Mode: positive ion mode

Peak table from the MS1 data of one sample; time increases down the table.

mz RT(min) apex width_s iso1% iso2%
186.968 9.60 4.0e1 5 - -
113.024 9.60 9.1e0 3 - -
117.968 9.60 7.1e0 5 - -
156.012 9.60 5.1e0 5 - -
241.894 9.61 2.6e1 4 - -
184.994 9.61 1.4e1 8 - -
140.963 9.61 9.2e0 5 - -
101.510 9.61 6.4e0 8 - -
102.096 9.62 2.1e1 9 - -
156.993 9.62 1.2e1 6 - -
165.994 9.62 1.1e1 3 - -
111.525 9.63 1.8e1 16 - -
282.933 9.64 4.1e0 4 - -
112.524 9.65 6.1e0 3 - -
258.904 9.66 1.3e1 2 - -
102.131 9.66 4.1e0 3 - -
147.979 9.68 5.1e0 5 - -
127.975 9.68 4.6e0 5 - -
139.991 9.70 2.6e1 13 - -
275.213 9.70 6.1e0 5 - -
201.015 9.71 3.0e1 5 - -
128.957 9.72 4.2e1 38 - -
111.987 9.72 1.8e1 7 - -
145.948 9.72 1.1e1 4 - -
171.995 9.72 9.1e0 10 - -
137.965 9.72 4.1e0 5 - -
169.984 9.72 1.3e1 5 - -
130.016 9.72 5.1e0 3 - -
100.013 9.73 7.1e0 10 - -
102.094 9.75 2.1e1 3 - -
126.962 9.75 4.1e0 4 - -
102.131 9.75 4.1e0 3 - -
139.031 9.75 4.1e0 4 - -
185.994 9.77 1.2e1 5 - -
114.018 9.77 5.1e0 7 - -
111.522 9.78 2.0e1 23 - -
171.157 9.78 4.1e0 4 - -
102.012 9.78 4.1e0 5 - -
102.097 9.78 1.9e1 16 - -
102.016 9.78 4.6e0 5 - -
100.958 9.79 4.1e0 4 - -
155.004 9.81 3.3e1 11 - -
140.997 9.81 1.3e1 4 - -
114.976 9.81 8.1e0 3 - -
182.993 9.82 3.1e1 7 - -
130.973 9.83 3.2e1 17 - -
142.973 9.83 1.2e1 5 - -
140.961 9.84 7.2e0 6 - -
172.001 9.85 1.3e1 2 - -
102.037 9.85 1.1e1 4 - -
156.997 9.85 1.0e1 2 - -
137.987 9.85 8.1e0 7 - -
115.970 9.86 1.9e1 14 - -
169.984 9.86 1.4e1 5 - -
140.999 9.86 1.1e1 5 - -
110.024 9.88 3.0e1 10 - -
201.015 9.89 2.5e1 14 - -
107.070 9.89 5.1e0 5 - -
143.962 9.89 1.4e1 6 - -
184.991 9.90 2.3e1 4 - -
101.019 9.90 7.1e0 3 - -
149.961 9.91 5.6e0 7 - -
186.967 9.93 2.9e1 6 - -
101.512 9.93 8.1e0 3 - -
416.235 9.93 5.1e0 4 - -
127.984 9.94 4.1e0 3 - -
102.095 9.95 2.3e1 5 - -
185.990 9.95 1.4e1 5 - -
153.983 9.96 7.4e0 3 - -
155.980 9.96 7.1e0 2 - -
101.013 9.97 7.1e0 5 - -
183.971 9.98 4.3e0 4 - -
103.111 9.98 3.0e0 4 - -
130.021 10.00 4.1e0 6 - -
139.993 10.00 3.0e1 5 - -
101.077 10.01 8.1e0 3 - -
127.972 10.01 4.1e0 3 - -
415.217 10.02 2.2e1 5 - -
114.973 10.02 1.0e1 4 - -
165.993 10.02 5.7e0 3 - -
130.973 10.04 3.1e1 21 - -
153.992 10.04 9.1e0 8 - -
156.992 10.04 6.1e0 3 - -
126.971 10.04 6.1e0 6 - -
100.961 10.04 4.1e0 7 - -
101.513 10.05 7.1e0 3 - -
224.000 10.05 6.1e0 4 - -
139.989 10.05 2.6e1 4 - -
186.961 10.05 2.5e1 6 - -
284.925 10.05 4.1e0 5 - -
184.991 10.06 1.8e1 3 - -
112.522 10.06 1.5e1 11 - -
125.967 10.06 4.1e0 6 - -
111.526 10.07 2.2e1 4 - -
113.020 10.07 1.1e1 3 - -
153.954 10.07 4.1e0 4 - -
155.004 10.08 3.5e1 5 - -
158.005 10.08 9.0e0 5 - -
100.961 10.08 4.1e0 7 - -
111.984 10.09 1.9e1 4 - -
